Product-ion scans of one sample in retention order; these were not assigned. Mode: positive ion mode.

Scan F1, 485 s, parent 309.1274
242.850:12 250.936:6 259.876:9 266.330:2 307.253:7 309.129:100

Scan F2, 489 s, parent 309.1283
160.916:16 181.122:15 222.909:23 231.876:20 238.879:14 255.286:21 262.812:19 266.135:10 267.889:13 288.069:13 307.131:15 309.133:100

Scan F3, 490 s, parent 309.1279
105.068:17 109.063:18 180.913:16 242.847:12 277.882:19 291.194:8 309.130:100

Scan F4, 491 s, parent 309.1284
181.092:10 262.857:10 307.295:5 309.131:100

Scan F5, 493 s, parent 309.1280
242.860:19 286.692:4 290.892:14 309.132:100

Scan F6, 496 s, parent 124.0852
107.058:29 124.088:100

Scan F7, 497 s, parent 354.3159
147.085:34 184.888:33 226.950:37 278.736:29 313.301:37 313.812:27 331.302:42 332.305:41 349.316:41 354.319:100

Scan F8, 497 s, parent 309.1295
80.948:23 169.122:19 248.893:14 304.891:12 309.132:100

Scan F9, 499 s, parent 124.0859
102.594:4 124.088:100

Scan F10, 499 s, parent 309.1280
151.090:21 162.910:19 182.166:11 200.862:26 309.129:100

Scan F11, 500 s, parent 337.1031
177.002:20 220.082:8 234.922:18 334.899:16 335.198:15 337.105:100

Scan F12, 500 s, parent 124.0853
105.954:11 124.088:100

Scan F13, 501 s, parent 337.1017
249.078:22 310.908:11 315.048:23 337.104:100

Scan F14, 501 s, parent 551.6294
81.027:14 102.063:18 115.110:27 115.964:16 117.090:20 157.099:13 173.155:21 174.155:15 190.896:13 214.134:32 256.244:17 272.195:44 286.277:20 287.279:13 298.347:14 299.345:19 310.220:21 333.009:18 338.344:16 407.312:15 486.408:14 536.995:15 538.016:14 542.385:16 546.716:14 551.625:100

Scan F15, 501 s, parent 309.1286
113.059:14 309.131:100

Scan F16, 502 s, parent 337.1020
85.092:24 95.086:15 258.865:12 276.093:8 282.278:15 319.190:9 320.251:14 335.210:13 337.106:100

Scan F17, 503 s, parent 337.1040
97.099:9 121.105:20 143.143:16 163.142:14 165.109:18 190.908:13 251.915:12 268.264:14 268.848:21 318.903:6 329.968:9 334.083:18 334.262:9 335.187:18 335.216:12 337.105:100

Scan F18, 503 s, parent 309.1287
142.901:14 164.082:3 164.912:7 223.088:12 251.915:10 265.149:9 279.116:2 290.818:8 307.247:7 309.132:100

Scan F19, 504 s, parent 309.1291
158.808:14 162.910:7 180.918:15 195.076:10 258.859:10 288.733:3 309.132:100

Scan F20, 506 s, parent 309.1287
80.948:12 91.059:10 180.921:10 208.179:5 245.224:8 268.982:2 272.873:9 288.073:5 291.198:7 309.131:100

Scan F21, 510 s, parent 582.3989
81.030:9 173.153:10 175.131:17 184.888:9 215.091:7 231.197:8 233.163:7 256.117:10 273.168:10 286.173:9 289.232:11 301.215:10 311.227:9 312.272:11 320.867:10 369.802:10 389.265:10 429.281:8 444.871:8 445.304:10 469.312:9 485.349:10 487.321:7 526.282:8 545.790:8 579.942:18 580.430:16 582.400:100

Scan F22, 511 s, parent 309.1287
181.084:8 202.123:12 209.006:16 242.847:7 284.998:7 291.231:14 307.189:8 309.129:100

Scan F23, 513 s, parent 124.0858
123.089:14 124.035:16 124.085:100

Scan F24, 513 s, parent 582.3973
80.948:8 81.029:6 100.085:6 115.111:5 140.070:5 173.152:20 174.160:7 214.155:8 217.141:5 233.170:5 234.156:6 243.170:4 249.169:5 272.205:6 289.238:5 311.228:5 362.778:5 369.255:7 429.293:6 444.293:4 571.927:7 579.309:7 579.688:4 580.412:4 582.404:100

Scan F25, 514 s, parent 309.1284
182.013:10 189.052:14 209.108:10 247.841:12 272.869:12 273.274:12 307.208:8 309.131:100

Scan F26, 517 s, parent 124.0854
123.076:10 123.093:12 124.043:12 124.086:100 124.148:5

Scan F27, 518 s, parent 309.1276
140.960:9 146.103:18 248.896:8 275.775:3 291.208:19 309.129:100

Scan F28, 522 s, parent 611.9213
101.095:6 115.112:9 117.088:6 173.151:6 174.156:5 185.135:7 198.120:7 214.158:8 231.189:6 243.178:6 272.206:9 273.204:9 289.245:11 301.711:6 370.263:7 390.269:8 395.812:6 446.314:5 487.319:5 601.461:5 608.977:5 609.453:10 609.950:6 611.927:100

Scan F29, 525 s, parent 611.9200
125.998:14 173.157:27 174.155:18 184.888:20 190.855:19 255.152:19 275.121:18 311.217:22 327.227:16 344.766:12 362.820:14 370.235:21 386.700:17 389.238:15 441.003:13 484.723:16 545.367:22 588.369:22 601.435:13 603.430:17 604.149:13 608.897:16 609.590:12 611.923:100

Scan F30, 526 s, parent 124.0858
113.955:7 124.086:100

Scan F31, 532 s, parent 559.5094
142.108:3 191.056:11 240.083:18 261.071:11 261.174:9 274.114:13 329.150:18 343.772:12 393.196:16 460.241:3 524.370:18 537.351:16 559.515:100

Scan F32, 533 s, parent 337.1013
123.120:16 190.896:7 200.958:10 217.120:19 226.219:13 268.845:6 280.248:4 318.962:19 334.152:8 337.104:100

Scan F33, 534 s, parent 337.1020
82.895:3 107.964:4 134.990:5 170.994:3 190.899:4 193.109:1 212.874:1 219.064:3 222.039:3 222.188:4 227.062:3 236.760:1 252.880:5 254.863:3 261.081:2 268.854:3 280.148:3 320.212:3 320.861:2 335.168:3 337.104:100

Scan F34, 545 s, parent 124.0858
121.970:7 124.085:100

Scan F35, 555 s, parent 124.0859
123.099:13 124.038:15 124.087:100 124.168:3

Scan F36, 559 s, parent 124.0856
123.091:14 123.373:5 123.718:6 124.086:100

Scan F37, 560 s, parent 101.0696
101.053:25 101.070:100

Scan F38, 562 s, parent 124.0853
106.891:8 124.087:100

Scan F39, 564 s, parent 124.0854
123.092:8 123.961:9 124.034:13 124.086:100

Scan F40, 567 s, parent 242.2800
157.079:23 185.886:13 242.283:100

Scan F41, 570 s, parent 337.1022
133.067:6 160.908:7 184.886:8 191.902:7 216.080:6 216.921:7 291.011:6 335.182:6 335.227:7 337.105:100

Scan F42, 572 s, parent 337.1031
169.089:7 192.084:9 210.978:9 217.079:5 269.999:9 319.116:6 319.183:4 321.197:6 337.104:100

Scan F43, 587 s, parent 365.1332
196.847:8 224.119:13 263.200:12 340.088:13 350.199:17 363.186:16 363.250:7 365.137:100

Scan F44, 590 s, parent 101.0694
85.133:4 101.071:100

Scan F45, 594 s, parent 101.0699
101.071:100 101.202:4

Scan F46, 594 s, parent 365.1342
170.030:10 226.922:14 226.953:13 296.871:18 297.242:9 298.132:11 349.171:13 365.138:100

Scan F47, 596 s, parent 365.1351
80.960:26 161.025:20 184.884:17 198.932:13 226.948:18 229.995:14 298.978:17 310.131:10 363.262:15 365.137:100

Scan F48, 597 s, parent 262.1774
76.076:20 186.191:100 245.157:97 246.165:40

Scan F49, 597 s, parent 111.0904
100.013:10 111.092:100

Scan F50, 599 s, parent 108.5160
85.940:61 88.024:66 89.963:59 90.948:100 92.949:66 97.003:52 98.012:86 98.921:30 102.033:80 103.009:50

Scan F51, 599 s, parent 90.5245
79.018:37 79.520:36 88.024:100

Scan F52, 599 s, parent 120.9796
84.960:100 84.985:4 85.097:3 85.960:6 97.005:7 101.008:7 102.855:4 102.970:23 104.977:4 109.018:10 116.973:13 117.050:5 117.963:9 118.022:6 118.956:7 120.982:43

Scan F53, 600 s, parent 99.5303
79.016:66 80.968:44 80.995:31 87.966:11 88.005:33 88.022:100 88.994:31 89.028:42 91.008:28 91.024:23 97.009:56 97.029:31

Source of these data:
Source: Homo sapiens
Instrument: maXis
This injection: method: reverse phase C18, positive ESI, Maxis Impact II; material: skin swab, lower back; clinical group: healthy; time: Week 5
Dataset: Lululemon clothes study
